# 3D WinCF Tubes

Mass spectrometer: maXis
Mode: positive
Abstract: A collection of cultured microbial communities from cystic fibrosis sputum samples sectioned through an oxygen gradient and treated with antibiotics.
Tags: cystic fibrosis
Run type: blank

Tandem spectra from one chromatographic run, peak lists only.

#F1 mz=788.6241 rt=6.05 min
VS, above 50% of base peak	184.073
M, 4-15%	708.679 / 668.014 / 550.838 / 543.125 / 444.219 / 383.076 / 304.729 / 137.032 / 135.001

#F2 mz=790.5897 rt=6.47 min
VS, above 50% of base peak	605.550 / 184.075
S, 15-50%	787.611 / 291.246 / 291.212 / 233.174 / 185.074 / 175.136 / 157.124 / 117.091

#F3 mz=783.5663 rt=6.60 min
VS, above 50% of base peak	184.071
S, 15-50%	726.548 / 578.522
M, 4-15%	642.733 / 542.486 / 441.115 / 374.091 / 264.242 / 184.101 / 175.052

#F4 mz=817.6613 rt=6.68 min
VS, above 50% of base peak	184.072
M, 4-15%	676.647 / 629.533 / 390.928 / 381.261 / 353.117 / 183.947 / 167.069 / 125.003 / 86.095

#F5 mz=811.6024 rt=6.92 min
VS, above 50% of base peak	184.073
S, 15-50%	126.056
M, 4-15%	745.348 / 732.955 / 705.037 / 515.473 / 207.997 / 205.988 / 185.072 / 148.051

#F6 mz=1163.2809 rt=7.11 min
VS, above 50% of base peak	242.284
S, 15-50%	922.015 / 243.286
M, 4-15%	1145.682 / 627.520 / 557.032 / 351.296 / 307.901 / 249.044 / 240.110

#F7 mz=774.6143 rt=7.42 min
VS, above 50% of base peak	184.073
M, 4-15%	774.613 / 661.638 / 603.562 / 463.794 / 385.289 / 339.286 / 209.161 / 193.197 / 110.100

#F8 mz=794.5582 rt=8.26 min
VS, above 50% of base peak	605.551 / 184.072
S, 15-50%	666.475 / 654.558 / 653.552 / 615.506 / 607.549 / 606.549 / 185.079 / 146.982

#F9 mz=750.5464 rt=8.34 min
VS, above 50% of base peak	184.073
S, 15-50%	605.545 / 389.304 / 361.275
M, 4-15%	666.478 / 606.555 / 308.303 / 261.217 / 185.078 / 133.101

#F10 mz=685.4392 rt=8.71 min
VS, above 50% of base peak	184.072
M, 4-15%	552.322 / 550.497 / 548.000 / 544.469 / 184.109 / 124.997 / 111.120 / 101.056 / 98.986

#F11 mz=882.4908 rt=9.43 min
VS, above 50% of base peak	603.535 / 305.978
S, 15-50%	882.482 / 723.489 / 606.569 / 605.551 / 604.542 / 284.001 / 283.018 / 146.981

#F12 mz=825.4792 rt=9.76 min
VS, above 50% of base peak	305.980 / 184.074
S, 15-50%	825.483
M, 4-15%	822.549 / 756.575 / 640.604 / 246.906 / 206.064 / 185.076 / 124.997

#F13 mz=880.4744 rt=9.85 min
VS, above 50% of base peak	305.983
S, 15-50%	880.475 / 878.460 / 604.543 / 603.540 / 306.983 / 284.997 / 283.998 / 184.071 / 146.977

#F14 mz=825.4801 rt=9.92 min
VS, above 50% of base peak	184.074
S, 15-50%	825.488 / 305.984 / 104.108
M, 4-15%	823.532 / 823.034 / 764.485 / 756.529 / 666.473 / 163.080

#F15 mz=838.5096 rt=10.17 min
VS, above 50% of base peak	780.548 / 184.073
S, 15-50%	782.565 / 781.560 / 723.487 / 575.498 / 330.290 / 207.997 / 185.082 / 109.101

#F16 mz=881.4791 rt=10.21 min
VS, above 50% of base peak	881.474 / 305.981
S, 15-50%	701.605 / 624.227 / 605.554 / 309.001 / 306.984 / 284.028 / 184.072 / 146.985

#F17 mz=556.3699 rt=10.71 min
VS, above 50% of base peak	387.426 / 368.305 / 331.350 / 327.202 / 270.277 / 255.247 / 159.076 / 152.084 / 133.087 / 124.049

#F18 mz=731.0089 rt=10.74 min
VS, above 50% of base peak	184.073
S, 15-50%	591.546 / 590.531 / 589.551 / 587.532 / 337.274 / 215.163 / 175.132 / 157.119 / 117.089

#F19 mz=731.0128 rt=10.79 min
VS, above 50% of base peak	184.074
S, 15-50%	727.551 / 592.542 / 589.524 / 337.271 / 235.158 / 157.122
M, 4-15%	728.638 / 593.549 / 199.102

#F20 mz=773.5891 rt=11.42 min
VS, above 50% of base peak	773.585 / 184.073
S, 15-50%	771.605 / 770.586 / 628.526 / 195.100 / 137.132 / 133.090 / 104.011 / 90.977

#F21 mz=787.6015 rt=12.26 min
VS, above 50% of base peak	184.073
M, 4-15%	787.596 / 785.583 / 784.587 / 724.516 / 647.496 / 606.564 / 185.078 / 164.004 / 82.074

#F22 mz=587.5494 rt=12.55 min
VS, above 50% of base peak	587.552
S, 15-50%	584.604
M, 4-15%	445.258 / 399.213 / 327.946 / 323.329 / 266.986 / 266.291 / 251.075 / 90.973

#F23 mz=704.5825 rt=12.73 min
VS, above 50% of base peak	184.073
M, 4-15%	702.680 / 701.559 / 461.472 / 455.369 / 419.270 / 233.020 / 216.922 / 118.083 / 109.099

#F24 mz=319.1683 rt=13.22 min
VS, above 50% of base peak	319.166
S, 15-50%	213.113
M, 4-15%	278.142 / 262.116 / 237.115 / 223.097 / 212.105 / 201.883 / 191.117 / 111.066
